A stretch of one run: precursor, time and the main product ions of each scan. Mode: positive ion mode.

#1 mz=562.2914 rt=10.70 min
[201.055:4]
[335.162:45]
[336.166:6]
[395.183:100]
[396.185:23]
[397.190:5]
[501.263:12]
[502.270:8]
[562.286:53]

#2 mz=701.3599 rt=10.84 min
[134.061:69]
[135.063:4]
[253.103:5]
[271.109:100]
[272.113:18]
[313.182:23]
[643.299:31]
[644.302:14]

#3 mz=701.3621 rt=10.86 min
[134.060:57]
[135.063:6]
[271.109:100]
[272.110:12]
[313.180:15]
[583.280:5]
[643.298:41]
[644.304:15]

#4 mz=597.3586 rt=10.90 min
[107.048:17]
[173.095:10]
[189.089:13]
[191.144:29]
[267.172:10]
[295.173:100]
[311.168:11]
[313.179:47]
[373.198:14]
[597.358:8]

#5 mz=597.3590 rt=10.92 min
[107.049:25]
[183.116:19]
[191.143:59]
[277.163:27]
[295.169:100]
[296.179:18]
[313.180:94]
[314.184:22]
[355.194:18]
[373.199:60]

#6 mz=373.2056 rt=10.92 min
[189.094:11]
[199.113:9]
[217.125:19]
[253.122:9]
[267.173:12]
[295.171:49]
[296.173:11]
[313.180:100]
[314.183:21]
[373.202:10]

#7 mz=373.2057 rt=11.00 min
[161.097:12]
[189.092:17]
[267.174:14]
[277.159:9]
[285.186:7]
[295.171:53]
[296.173:11]
[313.181:100]
[314.184:23]
[373.202:13]

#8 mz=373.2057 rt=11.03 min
[161.097:13]
[189.091:17]
[199.112:8]
[267.175:15]
[277.159:10]
[295.170:49]
[296.174:11]
[313.182:100]
[314.185:23]
[373.201:10]

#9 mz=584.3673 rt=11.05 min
[177.129:18]
[227.108:12]
[239.179:12]
[253.122:12]
[267.175:70]
[277.158:21]
[295.170:100]
[296.172:19]
[313.181:62]
[314.182:11]

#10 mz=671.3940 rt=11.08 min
[105.029:23]
[255.191:21]
[269.195:24]
[279.173:28]
[296.173:41]
[297.194:50]
[353.178:23]
[473.295:23]
[547.311:27]
[671.385:100]

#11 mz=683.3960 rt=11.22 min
[83.019:55]
[97.099:60]
[175.111:57]
[183.082:100]
[293.150:43]
[311.185:42]
[312.167:40]
[353.169:49]
[354.178:58]
[564.294:68]

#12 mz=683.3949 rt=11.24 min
[88.075:100]
[133.067:60]
[175.109:65]
[176.121:42]
[177.139:54]
[283.156:48]
[293.155:89]
[311.156:65]
[547.302:45]
[597.946:45]

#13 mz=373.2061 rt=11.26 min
[159.082:9]
[161.097:11]
[189.093:12]
[211.110:7]
[227.144:7]
[267.174:17]
[295.170:57]
[296.173:8]
[313.181:100]
[314.185:30]

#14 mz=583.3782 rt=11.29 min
[134.059:59]
[225.131:7]
[267.177:12]
[271.110:26]
[272.111:9]
[295.171:27]
[296.190:8]
[313.182:100]
[314.181:42]
[355.179:8]

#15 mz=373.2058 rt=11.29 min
[161.097:20]
[189.090:13]
[199.114:11]
[217.123:10]
[267.175:10]
[295.172:42]
[296.172:10]
[313.179:100]
[314.184:14]
[355.191:7]

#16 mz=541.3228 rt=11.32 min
[151.111:8]
[237.128:8]
[251.144:11]
[267.175:11]
[279.175:23]
[295.170:28]
[297.186:9]
[313.180:100]
[314.182:20]
[541.316:31]

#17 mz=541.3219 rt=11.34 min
[151.112:8]
[237.127:5]
[249.163:7]
[251.144:11]
[267.175:9]
[279.174:15]
[295.169:27]
[296.173:6]
[313.180:100]
[314.184:23]

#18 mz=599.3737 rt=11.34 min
[123.081:13]
[161.096:9]
[163.112:8]
[193.162:14]
[207.120:16]
[209.097:11]
[253.132:8]
[295.173:25]
[313.180:100]
[314.185:20]

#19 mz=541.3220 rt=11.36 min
[151.112:9]
[251.142:11]
[267.175:9]
[277.159:7]
[279.175:8]
[295.169:26]
[296.173:5]
[313.181:100]
[314.183:22]
[541.316:35]

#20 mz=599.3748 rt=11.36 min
[115.057:13]
[133.065:13]
[173.098:10]
[269.090:13]
[295.170:18]
[313.182:100]
[314.186:12]
[355.188:9]
[501.258:15]
[599.367:15]

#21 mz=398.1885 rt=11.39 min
[134.061:55]
[135.064:6]
[136.039:22]
[251.081:8]
[255.075:6]
[269.093:100]
[270.096:15]
[273.087:12]
[295.168:15]
[313.181:9]

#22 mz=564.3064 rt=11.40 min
[191.105:5]
[307.166:5]
[335.161:48]
[336.166:12]
[395.182:100]
[396.186:24]
[397.189:5]
[503.275:14]
[504.284:6]
[564.299:61]

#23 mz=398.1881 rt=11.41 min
[134.062:59]
[135.065:6]
[136.040:14]
[251.085:11]
[255.076:7]
[269.093:100]
[270.097:19]
[273.087:11]
[295.169:18]
[313.181:10]

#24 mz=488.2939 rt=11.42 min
[103.076:90]
[147.102:66]
[191.128:25]
[207.087:14]
[251.114:41]
[339.164:17]
[381.212:49]
[382.215:15]
[399.223:13]
[488.289:100]

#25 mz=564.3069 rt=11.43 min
[201.053:4]
[313.180:6]
[335.164:52]
[336.166:12]
[395.182:100]
[396.187:24]
[503.276:16]
[504.279:6]
[564.302:59]

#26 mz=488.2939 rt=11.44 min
[103.075:64]
[147.102:60]
[191.129:16]
[207.089:11]
[251.114:35]
[339.169:15]
[381.214:50]
[382.214:9]
[399.220:12]
[488.289:100]

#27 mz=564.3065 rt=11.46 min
[201.052:5]
[307.172:5]
[313.182:4]
[335.161:52]
[336.164:14]
[395.182:100]
[396.188:25]
[503.275:16]
[504.283:6]
[564.302:57]

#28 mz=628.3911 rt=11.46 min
[88.076:100]
[89.078:7]
[151.111:13]
[265.159:8]
[275.151:9]
[283.168:6]
[293.154:15]
[295.170:12]
[311.164:47]
[313.180:20]

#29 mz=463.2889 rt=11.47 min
[83.049:8]
[93.070:5]
[95.049:14]
[133.100:19]
[151.112:100]
[152.115:12]
[267.172:6]
[277.158:4]
[295.169:8]
[463.291:8]

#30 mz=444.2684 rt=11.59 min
[103.075:70]
[147.102:64]
[239.094:7]
[295.139:38]
[296.143:8]
[337.187:100]
[338.189:26]
[339.185:10]
[355.198:6]
[444.262:32]

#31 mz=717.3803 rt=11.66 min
[115.055:15]
[135.090:12]
[149.100:8]
[210.095:12]
[283.274:8]
[311.157:19]
[312.181:13]
[337.120:9]
[539.055:7]
[717.370:100]

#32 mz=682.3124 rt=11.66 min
[311.165:8]
[333.146:17]
[393.169:60]
[394.171:14]
[455.183:43]
[456.187:13]
[515.205:100]
[516.207:23]
[517.210:4]
[682.307:84]

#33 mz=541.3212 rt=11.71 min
[151.112:7]
[225.128:6]
[251.144:10]
[267.176:8]
[277.158:6]
[295.170:22]
[313.181:100]
[314.184:24]
[539.535:9]
[541.315:26]

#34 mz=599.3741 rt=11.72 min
[107.050:27]
[149.097:30]
[193.159:22]
[267.173:28]
[277.160:37]
[295.170:100]
[296.174:29]
[313.182:87]
[355.191:19]
[373.204:22]

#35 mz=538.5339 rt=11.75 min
[151.116:3]
[209.138:2]
[212.202:5]
[251.147:2]
[277.154:2]
[295.167:5]
[313.181:26]
[355.195:2]
[493.112:3]
[538.530:100]

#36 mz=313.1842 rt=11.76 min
[123.044:13]
[123.080:9]
[207.123:9]
[217.122:9]
[225.128:8]
[267.173:15]
[285.185:7]
[295.168:23]
[297.185:18]
[313.180:100]

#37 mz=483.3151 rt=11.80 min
[151.113:24]
[211.116:11]
[255.138:11]
[269.193:22]
[279.177:16]
[297.185:67]
[298.188:16]
[315.194:53]
[443.249:11]
[483.310:100]

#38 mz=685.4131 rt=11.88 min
[177.125:54]
[265.162:31]
[266.163:23]
[293.153:44]
[294.158:37]
[311.167:100]
[312.170:29]
[313.166:32]
[566.324:31]
[685.407:47]

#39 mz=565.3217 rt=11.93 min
[133.066:9]
[175.113:8]
[267.175:7]
[295.169:17]
[313.181:100]
[314.184:21]
[337.176:6]
[355.189:7]
[505.290:8]
[565.315:10]

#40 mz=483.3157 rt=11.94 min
[151.113:15]
[241.120:11]
[251.188:11]
[269.191:16]
[297.187:79]
[298.189:18]
[315.198:54]
[316.198:18]
[443.249:15]
[483.312:100]

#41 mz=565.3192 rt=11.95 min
[133.067:6]
[175.112:5]
[267.175:5]
[277.162:5]
[295.170:16]
[296.172:5]
[313.181:100]
[314.183:19]
[355.190:7]
[565.316:16]

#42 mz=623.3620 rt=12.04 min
[107.050:32]
[177.127:79]
[265.159:32]
[275.141:18]
[283.173:19]
[293.155:70]
[311.164:100]
[312.166:24]
[313.180:23]
[329.176:16]

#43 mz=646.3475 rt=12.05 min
[333.147:7]
[351.157:33]
[352.163:7]
[527.278:7]
[528.281:4]
[545.288:100]
[546.290:38]
[547.294:7]
[646.341:57]

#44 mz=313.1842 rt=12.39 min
[123.083:42]
[123.117:31]
[145.101:32]
[161.092:38]
[173.096:39]
[191.105:44]
[197.134:29]
[225.127:38]
[262.136:27]
[295.168:100]

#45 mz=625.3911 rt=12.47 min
[107.052:20]
[173.093:18]
[177.128:90]
[249.163:32]
[267.178:36]
[277.158:32]
[285.185:25]
[295.172:100]
[313.178:65]
[489.310:25]

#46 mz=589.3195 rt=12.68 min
[297.258:8]
[313.178:6]
[335.164:41]
[336.165:8]
[395.182:69]
[395.367:35]
[396.186:13]
[529.293:12]
[530.300:5]
[589.314:100]

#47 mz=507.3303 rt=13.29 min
[133.099:1]
[231.204:1]
[464.365:1]
[465.374:1]
[467.345:1]
[489.415:7]
[490.411:1]
[491.413:2]
[505.309:9]
[507.325:100]

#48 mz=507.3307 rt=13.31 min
[137.136:2]
[149.131:2]
[428.363:1]
[449.328:1]
[464.353:1]
[489.416:10]
[490.421:3]
[491.419:1]
[505.313:9]
[507.325:100]

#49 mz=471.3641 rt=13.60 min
[145.109:34]
[165.127:23]
[173.099:34]
[189.136:24]
[409.359:23]
[437.336:27]
[439.362:29]
[441.379:26]
[469.366:37]
[471.358:100]

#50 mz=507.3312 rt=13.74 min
[471.342:1]
[489.321:2]
[489.412:6]
[490.316:1]
[490.415:2]
[491.311:1]
[491.410:1]
[505.297:1]
[507.324:100]

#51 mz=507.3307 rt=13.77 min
[471.401:1]
[489.313:3]
[489.412:7]
[490.311:1]
[490.419:3]
[491.319:1]
[491.414:1]
[505.305:2]
[507.325:100]

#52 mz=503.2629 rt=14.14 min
[191.182:5]
[425.374:15]
[426.377:6]
[427.378:3]
[443.390:2]
[465.371:8]
[466.372:4]
[489.415:4]
[501.344:3]
[503.258:100]

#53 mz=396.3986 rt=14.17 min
[97.101:4]
[137.060:5]
[163.150:5]
[321.314:15]
[338.343:100]
[339.346:12]

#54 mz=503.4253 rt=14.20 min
[109.100:10]
[168.039:26]
[191.181:34]
[192.182:9]
[203.180:14]
[407.367:15]
[425.379:100]
[426.383:39]
[443.389:11]
[489.412:10]

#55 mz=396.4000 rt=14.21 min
[163.147:4]
[303.305:5]
[321.316:15]
[338.342:100]
[339.345:15]

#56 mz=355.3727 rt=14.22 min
[97.102:6]
[303.305:9]
[321.315:22]
[322.318:5]
[338.342:100]
[339.346:26]

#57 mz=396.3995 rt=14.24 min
[97.102:5]
[303.304:5]
[321.314:19]
[338.343:100]
[339.345:13]

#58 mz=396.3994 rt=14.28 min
[109.100:5]
[303.309:6]
[321.315:25]
[338.341:100]
[338.382:10]
[339.343:22]
[379.255:6]
[380.264:5]

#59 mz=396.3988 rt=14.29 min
[109.102:4]
[321.318:19]
[338.343:100]
[339.342:9]
[379.255:7]

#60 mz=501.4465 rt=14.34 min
[119.089:24]
[191.181:47]
[217.198:21]
[423.324:73]
[424.325:37]
[425.343:40]
[425.379:100]
[426.392:20]
[441.364:19]
[485.246:47]

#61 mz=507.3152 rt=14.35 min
[489.415:9]
[490.418:6]
[505.310:100]
[507.311:73]

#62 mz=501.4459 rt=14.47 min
[135.116:20]
[177.165:28]
[189.093:18]
[191.181:27]
[217.201:19]
[231.211:21]
[407.361:29]
[425.374:100]
[441.380:18]
[485.249:29]

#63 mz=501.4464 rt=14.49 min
[88.072:31]
[149.132:20]
[175.150:23]
[177.167:36]
[189.087:19]
[203.180:29]
[285.257:22]
[407.365:48]
[425.380:100]
[426.387:21]

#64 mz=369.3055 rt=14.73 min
[99.044:18]
[127.040:100]
[128.043:7]
[145.051:24]

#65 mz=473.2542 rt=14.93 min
[121.102:1]
[149.129:1]
[151.081:2]
[269.227:1]
[323.180:2]
[325.180:1]
[413.262:1]
[443.350:1]
[471.380:1]
[473.248:100]

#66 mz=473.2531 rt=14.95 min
[81.072:1]
[149.136:1]
[151.077:3]
[191.108:2]
[269.225:2]
[287.243:1]
[288.243:1]
[323.180:2]
[411.330:1]
[473.248:100]

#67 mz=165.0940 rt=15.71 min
[76.888:1]
[109.104:3]
[119.086:1]
[122.073:1]
[124.088:15]
[137.096:13]
[142.970:2]
[147.049:3]
[148.091:1]
[165.092:100]

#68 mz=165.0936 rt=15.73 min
[105.069:1]
[107.054:2]
[109.101:5]
[119.085:4]
[122.072:2]
[124.054:1]
[124.087:7]
[137.096:14]
[149.091:2]
[165.092:100]

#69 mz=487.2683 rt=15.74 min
[147.046:2]
[165.091:12]
[191.180:2]
[205.124:2]
[209.099:3]
[323.177:2]
[425.340:2]
[471.382:2]
[485.396:1]
[487.264:100]

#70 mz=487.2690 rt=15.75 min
[165.091:5]
[191.179:2]
[323.182:2]
[425.339:2]
[425.368:2]
[439.362:2]
[445.252:2]
[471.390:2]
[485.387:3]
[487.264:100]

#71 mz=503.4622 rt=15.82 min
[191.179:23]
[205.197:18]
[217.196:19]
[407.365:59]
[408.376:27]
[424.368:29]
[425.376:100]
[426.383:34]
[467.394:30]
[489.412:72]

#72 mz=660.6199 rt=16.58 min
[121.013:6]
[137.009:10]
[153.003:8]
[171.015:24]
[391.306:21]
[392.311:4]
[625.575:7]
[643.587:100]
[644.586:54]
[645.586:16]

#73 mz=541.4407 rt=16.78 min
[81.068:20]
[133.066:19]
[149.098:17]
[167.105:15]
[175.112:33]
[433.297:100]
[434.302:32]
[435.298:14]
[523.426:16]
[541.438:15]

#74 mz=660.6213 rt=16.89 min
[121.014:9]
[137.008:9]
[153.004:10]
[155.019:8]
[171.015:20]
[391.307:19]
[625.575:10]
[643.587:100]
[644.590:52]
[645.589:21]

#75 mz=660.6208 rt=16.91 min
[121.014:9]
[137.009:11]
[153.005:7]
[171.015:16]
[391.305:22]
[392.309:7]
[625.575:8]
[643.586:100]
[644.589:55]
[645.589:16]

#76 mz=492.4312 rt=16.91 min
[457.389:13]
[458.389:5]
[475.401:100]
[476.404:42]
[477.400:12]
[490.319:37]

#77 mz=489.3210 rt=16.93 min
[107.048:1]
[135.116:1]
[149.132:1]
[175.113:1]
[177.128:1]
[457.390:1]
[459.305:1]
[461.299:1]
[475.400:8]
[489.316:100]

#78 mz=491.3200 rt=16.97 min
[475.399:14]
[476.400:5]
[489.315:100]
[491.315:76]

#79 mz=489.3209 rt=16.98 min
[95.085:1]
[121.101:1]
[133.065:1]
[175.113:1]
[177.127:1]
[177.162:1]
[457.388:1]
[459.302:1]
[475.400:6]
[489.316:100]

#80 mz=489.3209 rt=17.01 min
[177.056:1]
[177.129:1]
[195.065:1]
[457.390:1]
[459.306:1]
[471.402:1]
[473.359:1]
[475.399:12]
[487.293:1]
[489.315:100]

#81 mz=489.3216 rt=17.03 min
[177.055:5]
[177.128:2]
[195.068:2]
[409.388:1]
[457.387:3]
[471.402:1]
[473.364:4]
[474.368:1]
[475.398:24]
[489.315:100]

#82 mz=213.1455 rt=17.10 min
[127.034:1]
[129.049:8]
[145.047:6]
[146.048:1]
[162.994:1]
[179.108:2]
[195.105:1]
[195.132:10]
[197.112:4]
[213.143:100]

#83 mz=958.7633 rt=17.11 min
[465.430:100]
[466.434:30]
[760.681:54]
[761.683:29]
[778.690:68]
[779.693:33]
[796.698:20]
[797.705:11]
[940.746:21]
[941.748:11]

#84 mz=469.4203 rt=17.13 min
[411.363:100]
[411.414:7]
[412.364:25]
[433.302:10]
[434.303:7]

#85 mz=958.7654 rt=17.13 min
[465.429:100]
[466.435:30]
[760.680:49]
[761.681:27]
[778.688:68]
[779.692:34]
[796.698:26]
[797.711:12]
[940.742:22]
[941.741:11]

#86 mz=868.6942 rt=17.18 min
[688.622:20]
[689.626:7]
[706.634:100]
[707.637:50]
[708.639:10]
[868.686:10]

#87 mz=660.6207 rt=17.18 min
[121.013:9]
[137.010:9]
[153.004:9]
[171.014:23]
[391.307:28]
[392.308:6]
[625.577:9]
[643.588:100]
[644.589:55]
[645.588:15]

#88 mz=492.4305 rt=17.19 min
[177.054:11]
[195.067:10]
[457.388:8]
[475.399:100]
[476.400:29]
[477.403:10]
[490.320:6]

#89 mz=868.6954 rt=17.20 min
[688.624:20]
[689.626:7]
[706.634:100]
[707.638:50]
[708.639:8]
[868.685:10]

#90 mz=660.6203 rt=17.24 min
[121.013:8]
[137.009:9]
[153.004:8]
[171.015:19]
[391.306:23]
[392.309:7]
[625.576:10]
[643.588:100]
[644.589:50]
[645.588:16]

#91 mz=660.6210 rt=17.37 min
[121.013:9]
[137.009:10]
[153.003:9]
[171.015:21]
[177.056:7]
[391.306:23]
[625.576:7]
[643.587:100]
[644.588:52]
[645.587:17]

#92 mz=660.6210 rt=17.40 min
[121.013:8]
[137.010:9]
[153.004:8]
[171.015:19]
[391.306:23]
[392.307:6]
[625.574:10]
[643.586:100]
[644.589:54]
[645.590:18]

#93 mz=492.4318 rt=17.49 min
[457.388:9]
[475.400:100]
[476.401:41]
[477.403:11]

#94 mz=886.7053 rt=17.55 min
[706.634:22]
[707.634:6]
[724.642:100]
[725.645:43]
[726.646:13]

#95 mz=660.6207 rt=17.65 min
[121.014:11]
[137.009:9]
[153.004:9]
[171.015:19]
[391.306:23]
[392.308:7]
[625.576:10]
[643.588:100]
[644.589:53]
[645.589:17]

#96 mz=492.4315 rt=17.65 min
[457.389:12]
[458.393:5]
[475.400:100]
[476.402:40]
[477.401:14]

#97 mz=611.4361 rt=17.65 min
[107.049:11]
[145.029:10]
[177.055:100]
[177.128:16]
[178.059:12]

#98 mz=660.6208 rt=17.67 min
[121.014:9]
[137.009:10]
[153.005:11]
[171.015:17]
[391.306:22]
[392.308:7]
[625.576:11]
[643.587:100]
[644.590:54]
[645.590:20]

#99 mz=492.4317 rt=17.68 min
[457.389:12]
[458.393:5]
[475.400:100]
[476.402:42]
[477.401:13]

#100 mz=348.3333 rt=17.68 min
[230.141:8]
[231.139:9]
[239.240:81]
[240.244:13]
[295.242:8]
[313.274:100]
[314.278:20]
[314.324:8]
[331.286:15]
[332.306:8]

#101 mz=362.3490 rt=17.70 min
[93.037:12]
[93.070:8]
[327.271:25]
[328.278:7]
[330.320:34]
[331.315:18]
[331.320:16]
[345.318:100]
[346.320:27]
[347.314:8]

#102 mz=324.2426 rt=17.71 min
[137.009:5]
[153.006:6]
[171.015:12]
[223.119:18]
[239.115:13]
[289.202:24]
[290.203:5]
[307.213:100]
[308.212:21]
[309.212:5]

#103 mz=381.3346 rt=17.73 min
[85.101:1]
[93.070:4]
[129.048:2]
[139.078:4]
[145.042:3]
[195.125:1]
[215.169:1]
[363.309:1]
[379.346:2]
[381.330:100]

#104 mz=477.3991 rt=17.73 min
[79.054:13]
[83.050:11]
[93.069:21]
[121.102:35]
[149.096:100]
[150.102:11]
[171.012:10]
[177.129:23]
[475.402:34]
[477.396:30]

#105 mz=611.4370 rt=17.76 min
[107.049:17]
[145.030:9]
[177.056:100]
[177.128:31]
[178.059:12]
[178.131:4]

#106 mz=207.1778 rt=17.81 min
[121.103:6]
[133.100:19]
[135.117:28]
[136.119:10]
[147.120:18]
[150.138:6]
[165.121:7]
[189.165:66]
[190.167:12]
[207.174:100]

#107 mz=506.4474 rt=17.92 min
[471.401:10]
[489.416:100]
[490.417:40]
[491.419:13]

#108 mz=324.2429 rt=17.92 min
[121.015:5]
[153.002:6]
[171.013:11]
[205.110:6]
[223.118:16]
[239.116:10]
[289.201:23]
[307.212:100]
[308.216:28]
[309.213:6]

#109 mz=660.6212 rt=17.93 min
[121.014:8]
[137.009:9]
[153.004:9]
[171.015:21]
[391.306:21]
[392.310:6]
[625.576:10]
[643.588:100]
[644.589:53]
[645.587:17]

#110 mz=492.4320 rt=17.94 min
[171.016:4]
[457.387:11]
[458.391:4]
[475.400:100]
[476.401:43]
[477.400:14]

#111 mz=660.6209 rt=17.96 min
[121.014:10]
[137.009:12]
[153.003:9]
[171.016:21]
[391.306:24]
[392.307:6]
[625.573:10]
[643.587:100]
[644.590:57]
[645.588:19]

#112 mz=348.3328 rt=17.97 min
[77.007:11]
[85.098:10]
[95.085:24]
[239.237:100]
[240.238:19]
[241.245:8]
[313.276:91]
[314.280:28]
[330.289:14]
[331.295:26]

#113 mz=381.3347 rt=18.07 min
[129.047:1]
[130.049:1]
[145.042:1]
[175.145:1]
[185.152:1]
[348.169:1]
[365.327:1]
[379.331:1]
[381.329:100]

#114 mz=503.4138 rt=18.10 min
[105.069:4]
[107.050:7]
[133.065:28]
[147.118:12]
[175.112:100]
[176.114:10]
[471.404:11]
[489.413:74]

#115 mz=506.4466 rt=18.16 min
[471.404:10]
[472.408:4]
[489.414:100]
[490.417:42]
[491.418:13]

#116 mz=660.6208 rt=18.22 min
[121.013:8]
[153.004:9]
[155.020:6]
[171.015:18]
[391.306:20]
[392.310:6]
[625.574:10]
[643.587:100]
[644.589:56]
[645.591:18]

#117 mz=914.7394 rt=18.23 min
[716.655:21]
[717.658:10]
[734.665:100]
[735.670:50]
[736.670:11]
[752.676:6]
[896.715:12]
[897.720:6]

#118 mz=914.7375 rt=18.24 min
[716.655:18]
[717.658:7]
[734.665:100]
[735.668:52]
[736.672:10]
[896.717:13]
[897.721:8]

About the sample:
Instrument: Maxis II q-TOF
Preparation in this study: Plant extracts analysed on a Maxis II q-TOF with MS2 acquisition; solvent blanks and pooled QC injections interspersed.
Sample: run type: pooled QC
Study: Various plant parts
